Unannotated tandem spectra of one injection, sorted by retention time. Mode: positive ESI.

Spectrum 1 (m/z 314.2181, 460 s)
strong (>30%): 314.216
medium (5-30%): 146.062 148.073 160.044 175.063 186.062 188.077 191.090 202.094 312.200
weak (<5%): 116.050 174.059 189.074 272.176

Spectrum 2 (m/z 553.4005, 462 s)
strong (>30%): 313.180
medium (5-30%): 263.202 314.184 315.180 550.636
weak (<5%): 551.375 551.629

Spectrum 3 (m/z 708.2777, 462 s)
strong (>30%): 667.244 668.245 669.237
medium (5-30%): 315.056 317.044 383.082 433.120 651.209 652.208 653.202 667.737 670.236 671.212 685.242

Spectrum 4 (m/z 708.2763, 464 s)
strong (>30%): 667.233 668.234 669.227
medium (5-30%): 260.158 317.041 319.023 333.056 383.073 415.110 651.200 653.189 670.233 685.249 708.278

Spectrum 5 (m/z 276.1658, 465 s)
strong (>30%): 146.062 175.061 274.178
medium (5-30%): 147.068 176.070 188.071 189.075 192.062 198.094 202.088 212.076 214.020 228.101 245.129

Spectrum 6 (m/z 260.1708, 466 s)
strong (>30%): 175.062
medium (5-30%): 118.062 146.060 147.068 148.071 159.066 176.064 186.059 188.069 189.072 198.094 200.092 202.079 258.147

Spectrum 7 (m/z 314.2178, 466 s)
strong (>30%): 146.061 174.057 175.063 176.073 186.057 188.068
medium (5-30%): 128.051 133.046 187.056 189.075 190.084 199.064 202.079 312.197

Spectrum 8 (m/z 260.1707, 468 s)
strong (>30%): 175.063
medium (5-30%): 146.062 147.069 159.069 162.055 174.057 176.071 186.059 188.071 189.077 258.150
weak (<5%): 133.053 148.072 187.065

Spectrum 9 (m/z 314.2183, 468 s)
strong (>30%): 188.070 314.214
medium (5-30%): 146.062 147.065 158.062 159.063 174.054 175.062 176.074 184.076 186.050 187.065 286.220 312.193

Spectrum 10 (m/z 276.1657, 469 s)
strong (>30%): 175.063 274.175
medium (5-30%): 146.064 147.063 160.080 176.067 184.130 188.072 202.089 219.161 228.092 231.120 258.162 276.166

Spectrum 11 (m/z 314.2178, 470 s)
strong (>30%): 146.059 175.062 176.071 186.054 314.215
medium (5-30%): 174.054 188.073 189.075 198.085 202.082 214.095 216.102 289.150 312.199

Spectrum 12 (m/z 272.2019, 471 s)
strong (>30%): 186.083 270.181 272.198
medium (5-30%): 146.060 147.065 159.065 162.053 169.081 172.078 175.064 184.077 185.081 188.069 200.073

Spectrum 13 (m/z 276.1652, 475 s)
strong (>30%): 175.062 274.179
medium (5-30%): 133.049 146.069 147.072 176.064 186.063 188.068 191.070 193.997 202.088 214.011 230.108 258.165

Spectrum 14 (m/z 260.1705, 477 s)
strong (>30%): 175.063
medium (5-30%): 146.061 147.067 158.060 162.054 176.067 186.060 187.053 188.067 258.148
weak (<5%): 130.064 159.070 172.080 178.075

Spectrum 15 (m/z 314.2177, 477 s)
strong (>30%): 146.061 174.054 175.066 184.068 186.056 188.069 189.077
medium (5-30%): 120.045 172.093 176.064 187.074 200.069 216.098 312.192

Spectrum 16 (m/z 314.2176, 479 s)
strong (>30%): 146.060 147.066 174.055 175.061 186.057 188.069 312.193
medium (5-30%): 97.099 184.077 187.056 189.077 199.066 202.076 312.355

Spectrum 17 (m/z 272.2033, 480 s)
strong (>30%): 159.069 168.079 172.074 175.063 184.074 186.089 200.065 270.188
medium (5-30%): 160.070 174.058 183.069 185.081 188.062 202.090

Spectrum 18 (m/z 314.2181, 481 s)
strong (>30%): 175.063 188.071 314.216
medium (5-30%): 90.981 146.060 172.080 174.053 186.057 187.058 189.077 216.098 231.127 312.113 312.203

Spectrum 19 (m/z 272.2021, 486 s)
strong (>30%): 159.068 184.077 270.186 272.199
medium (5-30%): 130.064 167.931 172.076 174.091 175.065 186.083 188.078 199.100 201.075 207.057

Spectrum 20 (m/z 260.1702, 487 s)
strong (>30%): 147.068 175.063
medium (5-30%): 146.060 159.063 172.082 176.071 186.058 188.071 258.147
weak (<5%): 118.069 174.054 184.060 200.087 203.085

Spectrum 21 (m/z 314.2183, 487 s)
strong (>30%): 162.052 174.053 175.058 176.069 188.068 312.195
medium (5-30%): 140.047 146.059 159.068 160.078 184.077 186.092 202.083 297.202

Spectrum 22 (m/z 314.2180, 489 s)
strong (>30%): 158.053 174.055 175.064 186.054 188.066 189.076 312.191
medium (5-30%): 147.057 172.073 176.067 177.072 195.073 199.062 204.104

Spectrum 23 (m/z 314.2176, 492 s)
strong (>30%): 175.063 188.069
medium (5-30%): 146.061 168.079 173.082 174.048 179.070 186.062 187.056 189.070 202.078 220.114 312.192 312.371

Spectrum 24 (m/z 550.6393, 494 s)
strong (>30%): 150.126 172.120 258.141 260.163 268.181 286.183 289.203 298.343 299.343 313.181 314.208 379.150 453.439 488.499

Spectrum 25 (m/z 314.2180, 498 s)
strong (>30%): 175.065 314.214
medium (5-30%): 134.050 146.062 159.070 172.072 174.063 176.072 186.057 188.073 200.070 202.082 312.196 312.367

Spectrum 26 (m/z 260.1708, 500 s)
strong (>30%): 147.067 175.063
medium (5-30%): 130.072 146.060 159.071 162.052 172.071 173.084 174.054 176.070 186.062 188.075 189.075 258.151

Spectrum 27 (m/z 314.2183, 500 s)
strong (>30%): 146.064 174.057 175.064 186.055 188.072
medium (5-30%): 176.063 189.077 200.071 202.090 210.086 212.068 216.116 227.093 268.210

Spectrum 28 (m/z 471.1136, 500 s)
strong (>30%): 116.053 172.114
medium (5-30%): 118.049 128.146 173.126 174.121 268.026 286.043 290.225 311.302 355.204 428.310 437.114 469.324

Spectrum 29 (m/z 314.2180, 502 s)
strong (>30%): 146.063 174.051 175.063 186.055 188.071 189.075 200.070 312.194
medium (5-30%): 147.073 158.069 159.065 176.066 192.067 202.152

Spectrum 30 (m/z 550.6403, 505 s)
strong (>30%): 150.135 226.959 260.164 261.162 285.026 288.195 289.205 298.355 329.255 339.125 343.139 372.148

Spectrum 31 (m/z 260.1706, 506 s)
strong (>30%): 175.064
medium (5-30%): 146.063 147.069 158.063 159.067 171.053 174.054 176.070 184.080 186.054 188.073 189.076 202.090 258.147

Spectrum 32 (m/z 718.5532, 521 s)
strong (>30%): 577.520
medium (5-30%): 121.097 141.106 207.195 239.236 265.275 282.274 313.264 315.296 339.287 534.521 575.495 576.510 578.529

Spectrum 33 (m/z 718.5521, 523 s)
strong (>30%): 577.516
medium (5-30%): 95.087 97.105 107.084 109.105 163.146 239.241 265.250 282.277 308.295 311.266 575.495 578.522 579.523

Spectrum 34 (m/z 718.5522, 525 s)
strong (>30%): 577.515
medium (5-30%): 95.083 97.104 121.101 151.135 162.037 163.150 173.024 282.281 308.294 313.260 339.294 575.494 578.528

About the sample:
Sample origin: Pseudomonas aeruginosa
MS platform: microTOF LC
Preparation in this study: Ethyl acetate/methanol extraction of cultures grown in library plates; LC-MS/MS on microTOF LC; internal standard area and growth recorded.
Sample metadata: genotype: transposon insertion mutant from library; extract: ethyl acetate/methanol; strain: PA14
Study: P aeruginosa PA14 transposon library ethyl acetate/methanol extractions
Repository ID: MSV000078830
